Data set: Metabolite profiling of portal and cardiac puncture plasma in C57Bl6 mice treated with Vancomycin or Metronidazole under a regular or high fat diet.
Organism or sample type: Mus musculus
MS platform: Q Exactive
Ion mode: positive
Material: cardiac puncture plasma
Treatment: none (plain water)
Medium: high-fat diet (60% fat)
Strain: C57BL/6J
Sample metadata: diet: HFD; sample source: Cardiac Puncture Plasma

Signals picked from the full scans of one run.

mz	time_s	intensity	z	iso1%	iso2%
409.837	84	3.0e5	-	-	-
411.835	84	1.9e5	-	-	-
116.984	84	9.0e5	-	-	-
508.788	84	4.7e5	-	-	-
314.883	84	2.9e5	-	-	-
504.792	84	2.6e5	-	-	-
605.740	84	1.9e5	-	-	-
85.039	84	1.9e5	-	-	-
213.936	84	1.9e5	-	-	-
114.986	84	9.0e5	-	-	-
510.786	84	2.5e5	-	-	-
300.199	85	3.9e5	-	-	-
308.889	85	3.3e5	-	-	-
116.984	88	6.0e5	-	-	-
79.400	90	1.8e5	-	-	-
277.214	90	1.2e6	-	-	-
663.566	90	1.1e6	1	47	13
696.586	90	9.7e5	1	51	-
175.147	90	4.6e5	1	14	-
769.573	90	4.3e5	-	-	-
76.733	90	4.3e5	-	-	-
688.596	90	3.7e5	-	-	-
343.224	90	3.0e5	-	-	-
219.209	90	2.5e5	-	-	-
76.732	90	2.3e5	-	-	-
257.224	90	2.3e5	-	-	-
312.223	90	2.0e5	-	-	-
682.607	90	1.8e5	1	48	-
711.566	90	1.7e5	-	-	-
737.585	90	4.8e5	-	-	-
768.570	91	9.2e5	-	-	-
296.228	91	7.3e5	1	12	-
706.607	91	3.5e5	1	49	21
278.218	91	2.3e5	-	-	-
319.224	91	2.8e6	1	21	2
293.209	91	1.0e6	1	22	5
736.581	91	9.8e5	-	-	-
687.565	91	9.4e5	1	54	-
311.219	91	9.3e5	-	-	-
161.131	91	6.4e5	-	-	-
301.214	91	6.0e5	1	25	-
303.229	91	4.9e5	-	-	-
147.116	91	4.0e5	-	-	-
784.565	91	3.5e5	-	-	-
149.132	91	3.2e5	1	15	-
679.560	91	1.8e5	1	46	-
689.600	91	1.8e5	-	-	-
758.214	91	1.7e5	1	78	52
279.193	91	7.6e5	1	19	-
515.410	91	4.1e5	-	-	-
189.163	91	2.3e5	-	-	-
673.586	91	2.1e5	1	52	-
344.225	91	2.1e5	-	-	-
92.336	91	1.8e5	-	-	-
712.575	91	1.7e5	1	55	-
367.333	92	2.4e6	1	32	17
532.436	92	1.1e6	1	32	6
698.603	92	7.8e5	1	54	-
219.173	92	7.2e5	-	-	-
384.331	92	6.3e5	-	-	-
658.535	92	5.3e5	1	48	-
243.209	92	4.3e5	1	23	-
660.551	92	3.3e5	1	52	-
722.602	92	3.3e5	1	50	29
339.287	92	3.1e5	1	27	-
671.571	92	2.8e5	-	-	-
698.493	92	2.5e5	1	51	-
682.534	92	2.3e5	1	47	-
770.582	92	2.2e5	1	40	-
544.454	92	2.0e5	-	-	-
785.568	92	1.9e5	-	-	-
205.194	92	1.9e5	-	-	-
76.845	92	1.9e5	-	-	-
776.222	92	1.8e5	-	-	-
666.613	92	1.2e6	-	-	-
351.214	92	5.2e5	1	23	-
738.596	92	4.7e5	1	61	18
638.567	92	3.3e5	1	46	23
333.204	92	3.2e5	1	27	-
684.196	92	2.9e5	1	61	48
719.554	92	2.1e5	1	57	-
670.556	92	1.9e5	-	-	-
668.620	92	1.8e5	-	-	-
730.609	92	1.7e5	1	52	-
708.505	92	2.1e5	1	49	-
261.183	92	2.0e5	-	-	-
752.575	92	1.9e5	-	-	-
786.578	92	1.8e5	-	-	-
626.210	92	1.7e5	-	-	-
680.474	93	1.8e6	1	50	-
610.179	93	4.7e5	1	53	39
702.205	93	3.8e5	1	60	44
610.535	93	2.4e5	-	-	-
612.552	93	1.9e5	1	39	-
536.162	93	7.8e5	1	48	30
621.305	93	6.9e5	1	39	10
636.551	93	6.0e5	1	40	-
667.617	93	5.8e5	-	-	-
634.535	93	4.4e5	1	40	-
488.392	93	2.6e5	-	-	-
263.199	93	1.8e5	-	-	-
628.189	93	4.3e5	1	60	48
754.590	93	4.2e5	1	56	18
317.209	93	3.4e5	-	-	-
223.131	93	1.7e5	-	-	-
383.328	93	2.0e6	-	-	-
638.332	93	9.7e5	1	39	7
335.219	93	3.4e5	-	-	-
337.271	93	2.4e5	-	-	-
205.121	93	2.4e5	-	-	-
163.111	93	1.8e5	-	-	-
447.344	94	6.5e5	-	-	-
516.425	94	3.6e5	-	-	-
682.481	94	2.8e5	-	-	-
419.313	94	6.7e5	1	32	-
658.500	94	1.8e5	-	-	-
554.172	94	5.1e5	1	44	27
682.357	94	5.0e5	1	35	-
371.313	94	2.1e5	-	-	-
371.098	95	6.7e5	1	33	19
223.062	95	3.1e5	-	-	-
423.344	95	2.8e5	-	-	-
409.181	95	1.9e5	-	-	-
448.347	95	1.9e5	-	-	-
576.328	95	4.1e5	1	33	-
72.701	95	3.9e5	-	-	-
463.127	95	2.7e5	1	37	-
72.700	95	2.0e5	-	-	-
363.250	95	4.6e5	1	27	-
393.203	95	3.8e5	-	-	-
445.117	95	1.8e5	-	-	-
409.198	95	1.7e5	-	-	-
475.376	96	3.2e5	1	31	-
745.509	96	3.2e5	-	-	-
377.226	96	5.0e5	-	-	-
353.118	96	3.3e5	-	-	-
297.080	96	2.0e5	-	-	-
349.198	96	1.9e5	-	-	-
407.349	96	1.7e5	-	-	-
420.329	97	8.0e5	1	23	-
403.230	97	6.2e5	1	26	-
460.360	97	4.7e5	-	-	-
572.411	97	2.6e5	-	-	-
405.370	97	2.5e5	-	-	-
461.396	97	2.2e5	-	-	-
172.114	97	2.3e6	1	10	5
415.302	97	1.6e6	1	24	-
279.230	97	5.1e5	1	20	-
558.396	97	2.6e5	-	-	-
447.381	97	2.3e5	-	-	-
746.498	97	2.2e5	1	58	-
544.382	97	2.0e5	-	-	-
432.329	97	1.8e6	1	26	5
149.022	97	7.7e5	1	10	-
227.199	97	5.1e5	-	-	-
518.366	97	4.5e5	-	-	-
446.345	97	4.4e5	-	-	-
530.366	97	3.9e5	1	38	-
431.349	97	3.6e5	1	30	-
413.287	97	3.5e5	-	-	-
474.376	97	3.2e5	-	-	-
489.208	97	2.9e5	-	-	-
732.482	97	2.6e5	1	50	-
437.285	97	1.8e5	-	-	-
723.422	97	1.8e5	1	48	-
718.467	97	2.2e6	1	45	12
556.271	97	8.2e5	1	28	-
337.141	97	7.0e5	-	-	-
204.086	97	5.6e5	-	-	-
430.313	97	4.8e5	1	32	-
418.313	97	4.0e5	-	-	-
532.381	97	3.3e5	1	34	-
345.254	97	3.0e5	-	-	-
205.085	97	2.4e5	-	-	-
171.137	97	2.2e5	-	-	-
313.141	97	2.2e5	-	-	-
467.225	97	2.0e5	-	-	-
222.096	97	2.0e5	-	-	-
788.280	97	1.9e5	1	46	-
492.423	97	1.9e5	-	-	-
186.075	97	1.9e5	-	-	-
506.236	98	1.5e6	1	31	-
182.080	98	1.1e6	1	10	-
388.209	98	7.9e5	1	31	-
365.133	98	7.3e5	1	23	-
172.169	98	6.8e5	-	-	-
251.045	98	3.7e5	-	-	-
512.282	98	3.2e5	1	33	-
397.292	98	3.2e5	-	-	-
477.391	98	2.5e5	-	-	-
469.386	98	1.9e5	-	-	-
414.225	98	1.1e6	1	27	-
144.981	98	8.3e5	-	-	-
220.135	98	6.4e5	-	-	-
151.096	98	6.1e5	-	-	-
105.033	98	5.3e5	-	-	-
86.096	98	5.2e5	-	-	-
150.054	98	5.0e5	-	-	-
668.250	98	3.8e5	1	37	-
395.204	98	2.1e5	-	-	-
442.256	98	1.9e5	-	-	-
321.164	98	8.7e5	1	16	-
404.298	98	8.0e5	1	26	-
279.157	98	7.9e5	1	21	-
704.451	98	7.9e5	1	33	-
116.052	98	7.3e5	-	-	-
390.282	98	4.9e5	-	-	-
281.245	98	4.7e5	-	-	-
373.256	98	4.3e5	-	-	-
387.271	98	3.9e5	-	-	-
401.287	98	2.9e5	-	-	-
353.136	98	2.9e5	-	-	-
358.292	98	2.7e5	-	-	-
618.416	98	2.5e5	1	43	-
459.380	98	1.8e5	-	-	-
297.056	98	1.8e5	-	-	-
534.413	98	1.8e5	-	-	-
690.436	99	1.8e6	1	40	11
341.350	99	1.0e6	1	22	-
445.364	99	6.2e5	1	37	-
199.168	99	4.8e5	-	-	-
776.508	99	4.1e5	1	44	-
269.246	99	2.8e5	-	-	-
504.277	99	2.4e5	-	-	-
446.235	99	1.9e5	-	-	-
676.420	99	1.1e6	1	34	-
299.256	99	7.0e5	1	22	-
442.168	99	4.5e5	1	20	-
164.033	99	4.2e5	-	-	-
376.266	99	4.0e5	-	-	-
443.309	99	3.5e5	-	-	-
269.097	99	3.0e5	-	-	-
474.339	99	1.8e5	-	-	-
446.308	99	8.5e5	1	31	-
604.402	99	3.7e5	-	-	-
359.240	99	3.6e5	-	-	-
576.371	99	3.0e5	1	29	-
169.085	99	2.9e5	-	-	-
225.183	99	2.5e5	-	-	-
149.059	99	2.3e5	-	-	-
461.361	99	1.8e5	-	-	-
223.168	99	7.5e5	-	-	-
648.390	99	6.6e5	1	43	-
263.126	99	5.3e5	1	17	-
264.052	99	4.8e5	-	-	-
184.096	99	4.3e5	-	-	-
297.240	99	4.2e5	-	-	-
590.474	99	4.0e5	1	39	-
578.255	99	3.9e5	-	-	-
249.110	99	3.6e5	-	-	-
487.323	99	3.6e5	-	-	-
590.386	99	2.7e5	1	40	-
155.069	99	2.7e5	-	-	-
558.448	99	2.4e5	1	41	-
419.240	99	2.1e5	-	-	-
251.199	99	2.0e5	-	-	-
170.095	99	1.7e5	-	-	-
303.229	100	1.6e6	1	21	-
662.406	100	1.3e6	1	33	8
137.059	100	4.7e5	-	-	-
734.270	100	2.2e5	1	43	-
463.375	100	2.2e5	-	-	-
590.421	100	2.1e5	-	-	-
562.355	100	2.0e5	-	-	-
521.417	100	1.8e5	-	-	-
504.350	100	6.6e5	1	31	-
634.374	100	5.9e5	1	36	-
165.090	100	4.2e5	-	-	-
495.290	100	2.8e5	-	-	-
604.437	100	2.2e5	1	49	-
518.418	100	1.7e5	-	-	-
473.308	100	1.9e6	1	30	-
666.613	100	1.2e6	1	52	-
385.344	100	8.4e5	1	29	-
455.297	100	4.3e5	1	33	-
446.251	100	3.3e5	-	-	-
559.380	100	2.4e5	-	-	-
490.334	100	2.9e6	1	29	5
576.406	100	1.5e6	-	-	-
545.365	100	2.7e5	-	-	-
481.274	100	2.7e5	1	34	-
285.092	100	2.6e5	-	-	-
203.178	100	2.2e5	-	-	-
305.245	100	1.9e5	-	-	-
476.319	101	2.6e6	1	31	7
459.292	101	2.2e6	1	19	-
223.987	101	5.7e5	-	-	-
135.116	101	5.6e5	-	-	-
121.100	101	3.5e5	-	-	-
614.239	101	3.0e5	-	-	-
219.209	101	2.4e5	-	-	-
396.161	101	2.3e5	-	-	-
163.147	101	1.7e5	-	-	-
502.240	101	8.9e5	-	-	-
243.209	101	4.9e5	1	21	-
147.116	101	4.0e5	-	-	-
563.394	101	3.3e5	-	-	-
502.334	101	3.0e5	1	34	-
92.335	101	2.4e5	-	-	-
516.350	101	1.9e5	-	-	-
81.069	101	1.9e5	-	-	-
441.282	101	5.7e5	1	25	-
153.054	101	3.6e5	-	-	-
438.194	101	1.8e5	-	-	-
668.619	101	1.7e5	-	-	-
614.473	101	1.7e5	-	-	-
553.331	102	2.0e6	1	31	8
577.409	102	5.7e5	-	-	-
383.364	102	3.4e5	-	-	-
123.116	102	2.1e5	-	-	-
569.305	102	1.7e5	-	-	-
513.339	102	2.0e6	1	33	-
391.282	102	1.8e6	1	29	-
562.391	102	1.1e6	-	-	-
373.271	102	9.1e5	1	31	-
354.261	102	2.6e5	-	-	-
355.261	102	2.4e5	-	-	-
116.106	102	2.3e5	-	-	-
113.059	102	2.3e5	-	-	-
546.361	102	1.9e5	-	-	-
499.323	102	8.7e5	-	-	-
396.238	102	5.9e5	-	-	-
539.316	102	3.8e5	-	-	-
413.214	102	3.7e5	-	-	-
193.085	102	2.5e5	-	-	-
180.101	102	2.4e5	-	-	-
413.250	102	1.8e6	1	28	5
334.220	102	1.4e6	1	20	-
317.193	102	1.3e6	1	18	-
313.319	102	7.5e5	1	28	-
620.359	102	5.1e5	1	30	-
348.235	102	3.6e5	-	-	-
606.344	102	3.0e5	-	-	-
678.399	102	2.1e5	-	-	-
353.245	103	2.2e6	1	24	-
517.334	103	1.1e6	-	-	-
277.126	103	7.7e5	-	-	-
458.271	103	6.4e5	-	-	-
453.243	103	6.2e5	1	31	-
362.251	103	6.2e5	-	-	-
418.276	103	3.2e5	-	-	-
219.194	103	2.6e5	-	-	-
502.261	103	2.1e5	-	-	-
325.250	103	2.1e5	-	-	-
478.202	103	1.9e5	-	-	-
335.234	103	1.8e5	-	-	-
611.498	103	1.7e5	-	-	-
409.328	103	1.7e5	-	-	-
399.235	103	2.6e6	1	27	-
439.227	103	1.3e6	1	27	-
431.297	103	1.1e6	-	-	-
488.318	103	1.1e6	1	34	-
646.535	103	6.5e5	1	47	-
465.243	103	6.3e5	1	28	-
345.224	103	6.0e5	-	-	-
522.235	103	5.4e5	1	32	-
453.164	103	4.7e5	-	-	-
415.238	103	2.4e5	-	-	-
341.266	103	2.4e5	-	-	-
303.178	103	2.2e5	-	-	-
167.069	103	2.0e5	-	-	-
474.303	103	1.1e6	1	27	-
448.323	103	9.2e5	1	30	-
274.199	103	5.5e5	-	-	-
500.326	103	2.9e5	-	-	-
203.090	103	2.3e5	-	-	-
314.238	103	1.8e5	-	-	-
345.261	103	1.7e5	-	-	-
541.274	103	1.7e5	-	-	-
503.318	103	2.6e6	1	31	-
459.275	103	2.3e5	-	-	-
525.300	104	2.6e6	1	29	-
449.146	104	6.0e5	-	-	-
518.330	104	4.7e5	1	33	-
331.209	104	4.3e5	-	-	-
413.287	104	3.9e5	-	-	-
390.246	104	2.8e5	-	-	-
388.266	104	2.5e5	-	-	-
489.303	104	2.7e6	1	26	-
471.292	104	2.3e6	1	29	-
385.219	104	2.0e6	1	22	-
511.285	104	1.2e6	1	32	-
425.212	104	9.0e5	1	24	-
306.189	104	6.9e5	-	-	-
388.157	104	4.5e5	-	-	-
634.608	104	2.9e5	-	-	-
418.173	104	2.6e5	-	-	-
655.270	104	1.8e5	-	-	-
360.235	104	1.9e6	1	19	-
285.288	104	1.5e6	1	16	-
371.204	104	9.6e5	1	24	-
302.230	104	6.7e5	-	-	-
630.612	104	5.3e5	1	51	-
129.090	104	4.4e5	-	-	-
399.270	104	4.0e5	-	-	-
294.152	104	2.1e5	-	-	-
453.280	104	1.7e5	-	-	-
648.624	104	1.8e6	1	51	28
317.230	104	1.6e6	1	22	-
411.196	104	7.7e5	1	26	-
